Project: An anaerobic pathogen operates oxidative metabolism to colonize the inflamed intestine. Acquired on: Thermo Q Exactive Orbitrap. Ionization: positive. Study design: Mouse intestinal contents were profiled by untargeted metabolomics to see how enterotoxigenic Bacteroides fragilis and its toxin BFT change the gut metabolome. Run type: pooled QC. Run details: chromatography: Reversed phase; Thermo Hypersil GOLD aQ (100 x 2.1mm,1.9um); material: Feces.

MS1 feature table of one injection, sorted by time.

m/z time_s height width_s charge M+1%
106.0863 319 4.5e5 38 - -
324.1555 320 1.5e6 6 - -
337.1619 320 9.9e5 6 - -
245.1610 320 7.9e5 6 - -
286.1398 320 5.3e5 6 - -
308.1969 320 4.4e5 6 - -
261.1236 320 3.9e5 8 - -
281.1134 322 2.5e6 6 1 12
319.1514 322 1.3e6 6 - -
295.1655 322 1.2e6 5 1 17
225.1236 322 6.3e5 6 - -
606.2048 322 3.6e5 9 1 30
362.1559 324 2.3e6 6 1 14
89.0602 324 7.6e5 9 - -
300.1556 324 3.6e5 5 - -
236.6785 325 6.5e5 6 - -
315.1663 325 4.9e5 5 - -
472.3496 325 4.1e5 6 - -
147.0442 327 1.1e6 6 - -
374.1084 327 6.3e5 6 - -
346.1974 327 5.2e5 5 - -
548.2567 327 5.0e5 6 - -
357.0818 327 4.3e5 5 - -
647.3217 327 3.7e5 9 - -
118.0862 328 1.8e6 24 - -
300.2018 328 1.3e6 5 - -
433.2297 328 7.0e5 6 - -
615.3903 328 5.4e5 5 - -
248.1031 328 5.4e5 6 - -
430.3026 328 4.2e5 6 - -
368.1453 328 3.6e5 6 - -
344.2056 330 9.8e5 4 - -
337.1619 330 6.2e5 6 - -
344.1819 330 6.1e5 6 - -
477.2350 330 5.1e5 6 - -
282.1450 330 3.4e5 4 - -
301.1508 331 6.5e5 8 - -
435.1289 331 6.3e5 6 1 24
396.1402 334 1.3e6 5 1 22
389.2394 334 8.6e5 5 - -
288.1079 334 8.0e5 8 - -
351.7208 334 4.4e5 9 - -
215.6551 334 4.1e5 11 - -
265.1547 336 2.6e6 5 1 14
346.2336 336 6.4e5 5 - -
113.9637 336 4.6e5 89 - -
344.1452 336 4.4e5 6 - -
334.2124 337 7.0e5 9 - -
267.1339 337 4.7e5 6 - -
286.1397 339 1.3e6 6 - -
180.1020 339 5.7e5 4 - -
532.2621 339 5.7e5 6 - -
447.2239 339 4.6e5 10 - -
439.2549 340 1.1e6 4 - -
83.0609 340 6.8e5 67 - -
241.1183 340 5.5e5 6 - -
376.1716 340 5.2e5 7 - -
118.0862 342 2.0e6 24 - -
253.1183 342 1.2e6 6 - -
246.0164 342 5.1e5 6 - -
106.0863 342 4.9e5 69 - -
235.6579 342 3.4e5 6 - -
323.1601 343 6.2e5 6 - -
236.6784 343 5.7e5 6 - -
457.1817 343 4.7e5 7 - -
472.3493 343 4.3e5 4 - -
336.2279 343 3.4e5 7 - -
130.1591 345 2.8e6 6 - -
181.0497 345 2.2e6 6 - -
198.0762 345 1.3e6 6 - -
502.2924 345 7.1e5 5 - -
336.7056 345 4.4e5 5 - -
401.2032 346 5.8e5 7 - -
359.2289 348 5.1e5 6 1 17
410.1560 348 4.8e5 8 1 18
406.2339 349 3.4e5 5 - -
247.1079 351 1.6e6 6 1 15
254.1024 351 1.1e6 6 - -
263.1028 351 7.4e5 5 - -
383.1925 351 3.6e5 8 1 21
279.1453 352 5.8e5 5 - -
353.1707 352 3.4e5 15 - -
288.1442 354 3.6e5 5 - -
469.7421 354 3.5e5 9 - -
448.2191 355 1.8e6 5 1 19
222.0763 355 1.1e6 6 - -
147.0442 355 8.9e5 6 - -
570.3252 355 8.0e5 9 - -
310.1394 355 4.2e5 8 - -
422.7573 358 1.6e6 4 2 47
391.1952 358 9.8e5 4 - -
357.1805 358 5.4e5 6 - -
306.1448 358 3.9e5 6 - -
467.2502 360 1.4e6 4 - -
504.7353 360 1.2e6 9 2 53
359.2289 360 4.8e5 6 - -
513.2491 360 4.2e5 8 2 56
295.1654 361 1.9e6 6 - -
118.0862 361 1.8e6 20 - -
215.0817 361 1.7e6 8 1 12
